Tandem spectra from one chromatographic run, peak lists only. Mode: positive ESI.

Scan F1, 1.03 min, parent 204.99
#m/e;norm. int.
63.41;0.05
96.78;0.33
115.88;0.34
117.98;0.62
130.94;0.37
143.21;0.11
143.29;0.17
143.43;0.07
143.74;0.31
143.98;0.32
146.85;0.32
147.82;0.33
156.86;1.00
158.81;0.27
158.86;0.35
161.82;0.09
163.85;0.41
164.86;0.32
185.23;0.07
197.75;0.15

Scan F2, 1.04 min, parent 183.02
#m/e;norm. int.
80.36;0.37
86.92;0.39
88.90;0.43
95.91;0.20
97.89;0.27
100.80;0.27
100.86;0.24
106.89;0.56
115.89;0.37
116.89;0.26
118.88;0.19
120.87;0.28
122.88;0.19
124.89;0.64
125.10;0.09
126.88;0.17
128.85;0.25
133.88;0.91
134.85;1.00
138.85;0.12
142.89;0.40
146.87;0.23
156.85;0.24
157.54;0.12
157.85;0.24
158.86;0.32
161.55;0.21
163.85;0.33
169.77;0.26
174.85;0.24
176.77;0.15

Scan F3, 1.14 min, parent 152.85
#m/e;norm. int.
90.84;0.33
102.66;0.31
116.85;1.00
116.87;0.41
117.14;0.17
117.35;0.08
134.85;0.77
152.85;0.38

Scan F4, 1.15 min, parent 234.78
#m/e;norm. int.
58.07;0.35
69.79;0.23
101.91;0.28
109.91;0.30
120.86;0.39
128.62;0.28
133.29;0.26
134.85;0.39
136.84;0.32
137.31;0.38
140.92;0.41
153.32;0.29
155.90;0.37
160.80;0.41
160.87;0.36
161.99;0.43
164.81;0.29
166.85;0.23
168.81;0.23
170.81;0.25
171.34;0.32
172.79;0.30
177.79;0.39
180.81;0.23
185.32;0.26
192.83;0.43
195.31;0.36
198.79;0.52
199.79;0.30
200.80;0.29
208.77;0.30
214.77;0.26
216.77;0.25
216.79;0.32
217.80;0.26
234.78;1.00

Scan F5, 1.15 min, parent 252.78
#m/e;norm. int.
79.89;0.20
108.68;0.20
118.84;0.26
134.85;0.32
138.86;0.25
140.81;0.22
140.85;0.24
145.63;0.26
156.86;0.29
174.31;0.36
174.86;0.23
180.52;0.23
181.79;0.26
182.80;0.19
190.87;0.26
191.80;0.29
194.77;0.39
194.81;0.26
196.31;0.29
196.77;0.22
198.79;0.87
199.78;0.52
201.46;0.18
202.78;0.29
212.87;0.28
214.77;0.23
216.79;0.37
218.79;0.35
225.79;0.28
233.48;0.22
234.79;1.00
235.79;0.32
236.78;0.46
237.78;0.23
239.79;0.32
252.78;0.54

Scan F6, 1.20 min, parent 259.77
#m/e;norm. int.
68.02;0.36
88.89;0.39
104.96;0.34
126.89;0.39
128.97;0.35
130.84;0.31
132.91;0.30
133.88;0.38
138.85;0.40
142.88;0.40
152.95;0.31
154.88;0.27
155.17;0.11
164.09;0.18
174.88;0.30
178.80;0.42
182.81;0.38
182.85;0.34
193.82;0.14
198.79;0.50
216.79;0.36
217.78;0.20
220.78;0.25
223.14;0.06
226.77;0.26
230.75;0.06
234.78;1.00
242.73;0.31
244.77;0.38
247.48;0.13
252.78;0.27

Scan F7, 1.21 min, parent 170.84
#m/e;norm. int.
51.94;0.31
56.72;0.13
80.62;0.17
97.12;0.29
97.89;0.36
100.88;0.27
108.88;0.31
115.89;0.27
116.85;1.00
116.86;0.31
117.24;0.15
117.85;0.17
118.88;0.23
124.88;0.48
125.90;0.18
127.75;0.08
127.82;0.10
129.92;0.29
133.47;0.27
133.88;0.37
134.85;0.90
134.88;0.21
134.90;0.33
135.91;0.28
136.84;0.24
140.12;0.32
141.87;0.44
152.84;0.49
154.84;0.20
170.84;0.24

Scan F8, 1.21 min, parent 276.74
#m/e;norm. int.
55.05;0.40
61.09;0.28
110.46;0.18
116.85;0.29
117.73;0.24
119.95;0.30
135.04;0.30
148.92;0.33
152.86;0.37
157.43;0.18
165.88;0.34
171.84;0.32
171.92;0.24
179.83;0.19
186.79;0.34
188.85;0.45
194.76;0.34
198.75;0.25
198.79;0.40
198.82;0.27
204.85;0.22
212.77;0.25
217.78;0.28
218.78;0.49
226.76;0.29
230.77;0.34
232.78;0.25
234.78;1.00
235.25;0.44
237.77;0.27
241.91;0.31
246.95;0.35
252.78;0.30
254.73;0.33
254.77;0.23
260.63;0.37

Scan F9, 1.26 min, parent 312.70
#m/e;norm. int.
124.90;0.05
130.95;0.24
135.27;0.24
137.30;0.11
148.91;0.38
148.95;0.19
158.82;0.27
173.01;0.41
187.76;0.34
188.79;0.47
207.04;0.24
217.04;0.34
239.93;0.36
250.77;0.27
256.93;0.28
258.71;0.84
261.69;0.15
261.73;0.35
261.86;0.39
262.73;0.30
268.64;0.29
273.69;0.34
276.71;1.00
277.70;0.35
277.79;0.11
278.70;0.11
286.70;0.44
294.70;0.30
295.72;0.34
296.70;0.44
299.68;0.16
299.77;0.29
312.70;0.21

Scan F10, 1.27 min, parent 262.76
#m/e;norm. int.
51.89;0.16
144.95;0.28
154.87;0.30
165.08;0.20
168.80;0.24
174.84;0.29
175.83;0.41
182.80;0.27
184.85;0.22
187.99;0.33
194.84;0.31
198.79;0.28
199.31;0.44
199.79;0.17
202.78;0.28
203.79;0.50
216.78;1.00
217.78;0.30
220.24;0.28
226.76;0.24
227.77;0.38
227.87;0.07
233.80;0.35
234.79;0.81
235.79;0.21
242.11;0.21
244.76;0.29
245.63;0.07
252.79;0.33
262.75;0.33

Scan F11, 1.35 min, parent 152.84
#m/e;norm. int.
116.85;0.27
134.85;1.00

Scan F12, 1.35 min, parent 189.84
#m/e;norm. int.
63.01;0.50
67.90;0.33
76.61;0.50
104.87;0.35
107.98;1.00
108.98;0.58
109.81;0.09
117.98;0.61
118.87;0.56
120.87;0.96
121.87;0.14
122.87;0.94
125.42;0.16
130.95;0.33
134.84;0.43
156.84;0.53
164.84;0.41
171.86;0.46
172.85;0.47
174.84;0.39
174.86;0.37
177.87;0.43
189.85;0.39

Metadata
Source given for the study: Bryozoans and Tunicates
Mass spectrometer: maXis
Preparation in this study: Extracted with ethyl acetate and methanol; UPLC-MS/MS on a Bruker maXis qTOF.
Study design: Benthic interaction samples (mostly bryozoans and tunicates) were collected from ARMS plates in Moorea.
Setting: ARMS plates, Moorea, Pacific Ocean
Extract: ethyl acetate and methanol
Method: UPLC-MS/MS qTOF maXis
Study: Moorea Interactions 2014 UPLC-MS/MS qTOF Maxis
Repository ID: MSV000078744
